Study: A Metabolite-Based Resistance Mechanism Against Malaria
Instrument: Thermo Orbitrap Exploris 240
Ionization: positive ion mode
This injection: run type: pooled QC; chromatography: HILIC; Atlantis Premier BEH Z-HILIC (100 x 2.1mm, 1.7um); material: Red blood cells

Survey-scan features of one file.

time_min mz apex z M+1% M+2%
16.50 895.2884 1.9e5 - - -
16.52 846.8865 5.8e5 - - -
16.52 799.8396 3.9e5 - - -
16.52 896.4670 2.6e5 - - -
16.52 843.1642 2.5e5 - - -
16.52 890.1170 2.5e5 - - -
16.52 858.3935 2.3e5 - - -
16.52 839.7767 2.1e5 3 181 -
16.52 848.9948 2.1e5 - - -
16.52 896.2876 2.1e5 - - -
16.52 845.8288 1.6e5 - - -
16.52 93.4574 1.3e5 - - -
16.53 721.5259 4.0e5 - - -
16.53 848.0501 3.0e5 - - -
16.53 805.7421 2.9e5 - - -
16.53 688.5473 2.6e5 - - -
16.53 802.1550 2.5e5 - - -
16.53 845.4410 1.8e5 3 98 -
16.53 837.6076 1.7e5 3 195 -
16.53 895.6415 1.6e5 - - -
16.53 98.9744 1.4e5 - - -
16.53 98.9613 1.3e5 - - -
16.55 802.4185 2.8e5 - - -
16.55 892.8791 2.7e5 - - -
16.55 846.6061 2.3e5 - - -
16.55 98.9679 1.5e5 - - -
16.56 799.1050 5.5e5 - - -
16.56 794.6821 3.8e5 - - -
16.56 794.5252 3.7e5 - - -
16.56 802.3673 2.4e5 - - -
16.56 756.6510 1.6e5 - - -
16.56 60.0442 1.2e5 - - -
16.58 841.9995 3.5e5 - - -
16.58 802.4707 2.7e5 - - -
16.58 847.2169 1.9e5 - - -
16.58 896.4063 1.6e5 - - -
16.58 886.4087 1.4e5 - - -
16.58 102.1275 1.3e5 - - -
16.58 199.1801 1.2e5 - - -
16.59 760.1485 2.1e5 - - -
16.59 845.7178 2.0e5 - - -
16.59 886.5272 1.8e5 - - -
16.61 800.3660 3.5e5 - - -
16.61 794.9455 3.3e5 - - -
16.61 858.0604 2.3e5 - - -
16.61 798.9977 2.1e5 - - -
16.61 801.4690 1.9e5 - - -
16.62 721.0963 4.7e5 - - -
16.62 894.4081 4.6e5 - - -
16.62 721.0486 2.6e5 - - -
16.62 802.1014 2.1e5 - - -
16.62 793.7891 1.4e5 - - -
16.64 800.4185 4.0e5 - - -
16.64 887.9382 3.0e5 - - -
16.66 798.6843 3.7e5 - - -
16.66 844.8857 3.0e5 - - -
16.67 797.9995 6.3e5 - - -
16.67 758.4001 6.3e5 - - -
16.67 758.4501 6.0e5 - - -
16.69 887.5275 4.3e5 - - -
16.69 758.6999 4.2e5 - - -
16.69 756.9494 3.4e5 - - -
16.69 849.1632 2.7e5 - - -
16.69 896.7603 2.6e5 - - -
16.70 799.5270 6.0e5 - - -
16.70 893.5271 5.8e5 - - -
16.70 842.8873 5.5e5 - - -
16.70 841.8886 5.0e5 3 155 -
16.70 891.4103 4.1e5 - - -
16.70 893.6430 3.1e5 - - -
16.70 894.4667 3.1e5 - - -
16.70 839.2768 3.1e5 - - -
16.70 848.1056 3.1e5 2 76 -
16.70 894.6433 2.9e5 - - -
16.70 760.5995 2.8e5 - - -
16.70 805.8432 2.4e5 - - -
16.70 845.3291 2.3e5 - - -
16.70 897.9357 2.1e5 - - -
16.70 892.8190 2.0e5 - - -
16.70 194.1172 1.4e5 - - -
16.72 893.5858 5.9e5 1 60 -
16.72 893.3499 5.9e5 - - -
16.72 893.2336 5.2e5 - - -
16.72 758.5499 5.0e5 - - -
16.72 844.0527 4.9e5 - - -
16.72 844.9969 4.6e5 2 79 -
16.72 844.1633 4.4e5 - - -
16.72 800.8404 3.9e5 - - -
16.72 800.6297 3.9e5 - - -
16.72 888.5828 3.5e5 - - -
16.72 850.1110 3.3e5 - - -
16.72 894.7016 3.3e5 - - -
16.72 757.7015 2.9e5 2 119 -
16.72 848.2733 2.7e5 3 88 -
16.72 839.3860 2.7e5 - - -
16.72 800.7886 2.6e5 - - -
16.72 722.4287 2.5e5 - - -
16.72 837.3317 2.4e5 - - -
16.72 846.4962 2.4e5 - - -
16.72 845.7724 2.4e5 3 120 -
16.72 758.1506 2.1e5 - - -
16.72 897.4070 2.0e5 - - -
16.72 851.2720 1.8e5 - - -
16.73 892.4097 6.2e5 - - -
16.73 155.0299 6.0e5 - - -
16.73 840.1083 5.0e5 - - -
16.73 721.3829 4.9e5 - - -
16.73 241.9993 4.2e5 - - -
16.73 805.5819 4.0e5 - - -
16.73 228.1954 3.8e5 - - -
16.73 802.9974 3.6e5 - - -
16.73 891.5281 3.5e5 1 83 -
16.73 848.8285 3.3e5 - - -
16.73 801.5763 2.9e5 - - -
16.73 796.6834 2.9e5 - - -
16.73 891.3510 2.9e5 - - -
16.73 800.6823 2.8e5 - - -
16.73 756.3990 2.8e5 - - -
16.73 840.0518 2.8e5 - - -
16.73 843.2750 2.5e5 - - -
16.73 806.6254 2.1e5 - - -
16.73 192.0614 1.9e5 - - -
16.73 761.8480 1.5e5 - - -
16.75 893.4098 6.1e5 - - -
16.75 893.1155 5.6e5 - - -
16.75 223.9886 5.2e5 - - -
16.75 844.9420 4.3e5 - - -
16.75 846.2185 4.3e5 1 56 -
16.75 892.4686 3.8e5 - - -
16.75 846.1627 3.7e5 - - -
16.75 838.1640 3.5e5 2 112 -
16.75 800.5235 3.5e5 - - -
16.75 888.8778 3.4e5 - - -
16.75 894.8213 3.3e5 - - -
16.75 893.7024 3.3e5 - - -
16.75 804.2069 3.0e5 - - -
16.75 760.4491 2.8e5 - - -
16.75 723.5235 2.7e5 - - -
16.75 851.3292 2.7e5 - - -
16.75 849.1086 2.6e5 - - -
16.75 94.0448 2.5e5 - - -
16.75 839.2188 2.4e5 - - -
16.75 895.9950 2.4e5 - - -
16.75 857.7694 2.4e5 - - -
16.75 802.8374 2.3e5 - - -
16.75 886.2906 1.9e5 - - -
16.75 130.1588 1.9e5 - - -
16.75 896.1745 1.7e5 - - -
16.76 845.1087 5.7e5 - - -
16.76 843.9981 5.7e5 - - -
16.76 128.0190 5.1e5 - - -
16.76 758.3003 4.4e5 - - -
16.76 799.6311 4.3e5 - - -
16.76 759.7487 4.3e5 - - -
16.76 794.6306 4.2e5 - - -
16.76 759.6003 4.2e5 - - -
16.76 842.9980 3.9e5 - - -
16.76 848.8863 3.7e5 - - -
16.76 846.9944 3.6e5 2 89 -
16.76 846.3870 3.6e5 - - -
16.76 845.1634 3.1e5 - - -
16.76 805.8963 3.0e5 - - -
16.76 848.7179 3.0e5 - - -
16.76 894.5252 2.9e5 - - -
16.76 337.9689 2.9e5 - - -
16.76 800.7333 2.9e5 - - -
16.76 803.7867 2.7e5 - - -
16.76 171.0431 2.7e5 - - -
16.76 857.6683 2.6e5 - - -
16.76 892.6456 2.1e5 - - -
16.76 851.1067 2.1e5 - - -
16.78 844.1090 5.9e5 - - -
16.78 839.6068 5.3e5 - - -
16.78 797.5801 4.6e5 - - -
16.78 761.7482 4.0e5 - - -
16.78 892.5862 3.8e5 - - -
16.78 839.9980 3.6e5 - - -
16.78 889.4673 3.5e5 - - -
16.78 758.5999 3.3e5 - - -
16.78 850.4468 3.1e5 - - -
16.78 847.2723 3.0e5 - - -
16.78 794.0500 2.7e5 - - -
16.78 898.5224 2.2e5 - - -
16.78 798.8925 1.9e5 - - -
16.78 843.1644 1.6e5 - - -
16.79 797.9473 5.2e5 - - -
16.79 845.0531 3.6e5 3 77 -
16.79 797.7889 3.4e5 - - -
16.79 839.8862 3.4e5 - - -
16.79 800.9440 3.3e5 - - -
16.79 846.3295 3.3e5 - - -
16.79 895.8793 3.0e5 - - -
16.79 847.4389 2.8e5 - - -
16.79 803.3103 1.9e5 - - -
16.79 838.3311 1.8e5 - - -
16.81 758.2501 6.0e5 - - -
16.81 799.5786 5.1e5 1 75 -
16.81 842.9429 4.6e5 2 132 -
16.81 839.3310 4.4e5 - - -
16.81 891.6448 4.2e5 - - -
